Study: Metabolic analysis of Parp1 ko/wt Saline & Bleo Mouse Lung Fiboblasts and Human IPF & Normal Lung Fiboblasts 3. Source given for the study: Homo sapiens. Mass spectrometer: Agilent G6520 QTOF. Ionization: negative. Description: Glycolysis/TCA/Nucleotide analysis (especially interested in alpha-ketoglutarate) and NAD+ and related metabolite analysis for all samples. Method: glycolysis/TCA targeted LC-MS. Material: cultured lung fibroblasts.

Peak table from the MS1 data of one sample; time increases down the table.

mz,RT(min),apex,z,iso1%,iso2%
330.917,33.38,5.8e2,-,-,-
92.927,33.38,5.2e2,-,-,-
417.072,33.39,8.3e2,-,-,-
174.991,33.39,7.9e2,-,-,-
195.904,33.39,6.8e2,-,-,-
293.178,33.39,6.8e2,-,-,-
181.007,33.41,7.9e2,-,-,-
211.065,33.41,6.8e2,-,-,-
177.041,33.43,9.7e2,-,-,-
316.063,33.43,8.2e2,-,-,-
347.011,33.43,8.0e2,-,-,-
225.081,33.43,6.4e2,-,-,-
130.087,33.43,6.4e2,-,-,-
197.807,33.44,5.2e2,-,-,-
195.028,33.46,7.0e2,-,-,-
113.021,33.46,6.6e2,-,-,-
187.096,33.46,5.8e2,-,-,-
450.102,33.46,5.4e2,-,-,-
262.060,33.48,7.4e2,-,-,-
380.985,33.48,5.6e2,-,-,-
347.008,33.51,7.0e2,-,-,-
242.219,33.51,6.4e2,-,-,-
299.004,33.53,1.1e3,-,-,-
603.959,33.53,7.0e2,-,-,-
209.067,33.53,6.2e2,-,-,-
176.894,33.54,5.9e2,-,-,-
223.023,33.56,8.6e2,-,-,-
311.164,33.59,1.2e3,-,-,-
171.101,33.61,1.1e3,-,-,-
293.173,33.61,6.1e2,-,-,-
345.090,33.64,9.8e2,-,-,-
210.932,33.66,1.3e3,-,-,-
132.900,33.66,1.0e3,-,-,-
112.985,33.66,6.6e2,-,-,-
225.079,33.66,6.2e2,-,-,-
234.002,33.66,5.7e2,-,-,-
316.065,33.68,7.7e2,-,-,-
286.101,33.68,6.3e2,-,-,-
183.003,33.68,5.4e2,-,-,-
984.985,33.68,5.4e2,-,-,-
173.957,33.68,5.1e2,-,-,-
1036.052,33.69,6.6e2,-,-,-
303.229,33.69,5.3e2,-,-,-
195.809,33.69,5.2e2,-,-,-
305.017,33.71,8.9e2,-,-,-
693.972,33.71,8.9e2,1,35,-
347.092,33.71,6.6e2,-,-,-
92.927,33.71,5.7e2,-,-,-
195.903,33.71,5.4e2,-,-,-
271.158,33.73,5.2e2,-,-,-
299.000,33.74,6.5e2,-,-,-
199.169,33.74,6.0e2,-,-,-
276.046,33.74,6.0e2,-,-,-
608.603,33.74,5.1e2,-,-,-
325.016,33.78,9.5e2,-,-,-
316.062,33.78,7.0e2,-,-,-
330.918,33.78,5.7e2,-,-,-
183.005,33.79,8.4e2,-,-,-
258.919,33.79,7.9e2,-,-,-
347.010,33.79,7.2e2,-,-,-
265.143,33.79,6.0e2,-,-,-
450.099,33.79,5.2e2,-,-,-
177.038,33.81,8.4e2,-,-,-
174.955,33.81,6.5e2,-,-,-
999.014,33.83,8.1e2,-,-,-
195.032,33.83,7.4e2,-,-,-
249.976,33.83,6.4e2,-,-,-
303.235,33.83,6.2e2,-,-,-
209.067,33.84,6.6e2,-,-,-
151.049,33.84,6.2e2,-,-,-
121.033,33.86,1.2e3,-,-,-
150.934,33.86,1.0e3,-,-,-
253.215,33.86,1.0e3,-,-,-
693.966,33.86,1.0e3,-,-,-
969.002,33.86,8.1e2,-,-,-
158.081,33.86,7.7e2,-,-,-
757.978,33.88,1.0e3,-,-,-
174.990,33.88,7.9e2,-,-,-
113.021,33.88,6.6e2,-,-,-
1005.007,33.88,5.2e2,-,-,-
129.091,33.89,1.3e3,-,-,-
223.023,33.89,8.1e2,-,-,-
137.890,33.89,7.0e2,-,-,-
142.020,33.89,5.1e2,-,-,-
271.084,33.91,9.7e2,-,-,-
232.925,33.91,9.6e2,-,-,-
250.040,33.91,8.4e2,-,-,-
232.922,33.93,8.3e2,-,-,-
305.020,33.94,1.1e3,-,-,-
223.019,33.94,6.8e2,-,-,-
828.989,33.94,6.6e2,-,-,-
709.939,33.94,6.3e2,-,-,-
1010.024,33.94,6.2e2,-,-,-
962.994,33.94,5.5e2,-,-,-
316.066,33.96,6.7e2,-,-,-
305.248,33.96,6.3e2,-,-,-
195.907,33.96,5.8e2,-,-,-
298.999,33.98,7.9e2,-,-,-
388.133,33.98,6.5e2,-,-,-
195.903,33.98,5.5e2,-,-,-
325.017,33.99,8.8e2,-,-,-
293.176,33.99,6.0e2,-,-,-
1006.975,33.99,5.3e2,-,-,-
152.931,34.01,5.5e2,-,-,-
286.106,34.01,5.1e2,-,-,-
345.012,34.03,6.3e2,-,-,-
137.893,34.03,5.7e2,-,-,-
128.034,34.06,1.2e3,-,-,-
171.101,34.06,1.1e3,-,-,-
423.086,34.06,7.0e2,-,-,-
982.299,34.06,6.5e2,-,-,-
347.088,34.06,5.2e2,-,-,-
211.063,34.11,6.5e2,-,-,-
424.095,34.11,5.4e2,-,-,-
435.081,34.13,9.3e2,-,-,-
174.990,34.13,8.1e2,-,-,-
316.061,34.13,7.4e2,-,-,-
150.935,34.13,7.3e2,-,-,-
176.991,34.13,6.8e2,-,-,-
469.943,34.13,5.8e2,-,-,-
1036.065,34.13,5.3e2,-,-,-
211.067,34.16,6.5e2,-,-,-
173.956,34.16,5.4e2,-,-,-
449.096,34.16,5.2e2,-,-,-
262.061,34.18,7.0e2,-,-,-
250.980,34.18,5.1e2,-,-,-
271.087,34.19,9.3e2,-,-,-
299.003,34.19,7.8e2,-,-,-
271.156,34.19,6.5e2,-,-,-
989.018,34.19,5.6e2,-,-,-
909.048,34.19,5.5e2,-,-,-
388.130,34.21,6.5e2,-,-,-
269.243,34.21,5.5e2,-,-,-
345.087,34.23,1.2e3,-,-,-
884.010,34.23,9.3e2,-,-,-
984.990,34.23,7.8e2,-,-,-
199.170,34.23,7.1e2,-,-,-
994.027,34.24,6.5e2,-,-,-
209.067,34.24,6.4e2,-,-,-
271.152,34.24,5.1e2,-,-,-
242.179,34.26,6.0e2,-,-,-
281.245,34.28,9.9e2,-,-,-
250.037,34.28,7.4e2,-,-,-
298.998,34.29,8.1e2,-,-,-
249.973,34.29,6.5e2,-,-,-
339.027,34.31,5.9e2,-,-,-
113.022,34.31,5.7e2,-,-,-
199.167,34.36,7.2e2,-,-,-
174.953,34.36,6.1e2,-,-,-
171.103,34.39,8.8e2,-,-,-
469.940,34.43,5.3e2,-,-,-
258.918,34.44,8.4e2,-,-,-
242.174,34.46,6.1e2,-,-,-
329.093,34.46,5.3e2,-,-,-
311.166,34.48,1.2e3,-,-,-
225.077,34.49,7.1e2,-,-,-
250.039,34.51,7.6e2,-,-,-
286.102,34.51,7.1e2,-,-,-
276.049,34.51,6.2e2,-,-,-
330.914,34.51,5.4e2,-,-,-
311.170,34.53,9.9e2,-,-,-
347.008,34.53,6.8e2,-,-,-
305.245,34.53,6.0e2,-,-,-
962.992,34.53,5.6e2,-,-,-
113.021,34.53,5.6e2,-,-,-
116.970,34.54,1.2e3,-,-,-
271.087,34.54,8.5e2,-,-,-
1008.004,34.56,1.0e3,-,-,-
481.963,34.56,6.0e2,-,-,-
173.955,34.56,5.1e2,-,-,-
177.036,34.58,6.6e2,-,-,-
92.926,34.58,6.5e2,-,-,-
197.808,34.58,5.1e2,-,-,-
305.018,34.59,1.0e3,-,-,-
316.059,34.59,9.6e2,-,-,-
347.012,34.59,8.7e2,-,-,-
201.041,34.59,7.7e2,-,-,-
1006.976,34.59,6.8e2,-,-,-
195.907,34.59,6.7e2,-,-,-
387.017,34.59,6.1e2,-,-,-
165.039,34.59,5.6e2,-,-,-
828.986,34.59,5.4e2,-,-,-
155.001,34.61,5.5e2,-,-,-
1036.063,34.63,6.0e2,-,-,-
968.996,34.64,7.4e2,-,-,-
347.089,34.64,5.8e2,-,-,-
286.913,34.64,5.6e2,-,-,-
340.998,34.66,5.7e2,-,-,-
345.012,34.66,5.2e2,-,-,-
239.057,34.66,5.1e2,-,-,-
274.053,34.68,1.2e3,1,21,-
311.165,34.69,9.1e2,-,-,-
312.909,34.69,6.4e2,-,-,-
449.096,34.69,5.2e2,-,-,-
250.041,34.71,8.2e2,-,-,-
935.969,34.71,8.2e2,-,-,-
121.035,34.73,1.1e3,-,-,-
176.894,34.74,7.1e2,-,-,-
330.918,34.74,5.3e2,-,-,-
325.018,34.76,9.6e2,-,-,-
982.291,34.76,6.5e2,-,-,-
828.992,34.76,6.2e2,-,-,-
242.177,34.76,5.7e2,-,-,-
195.028,34.78,7.0e2,-,-,-
316.065,34.79,7.5e2,-,-,-
269.242,34.79,6.1e2,-,-,-
435.080,34.83,8.7e2,-,-,-
339.028,34.86,6.5e2,-,-,-
277.046,34.86,5.8e2,-,-,-
303.231,34.89,5.5e2,-,-,-
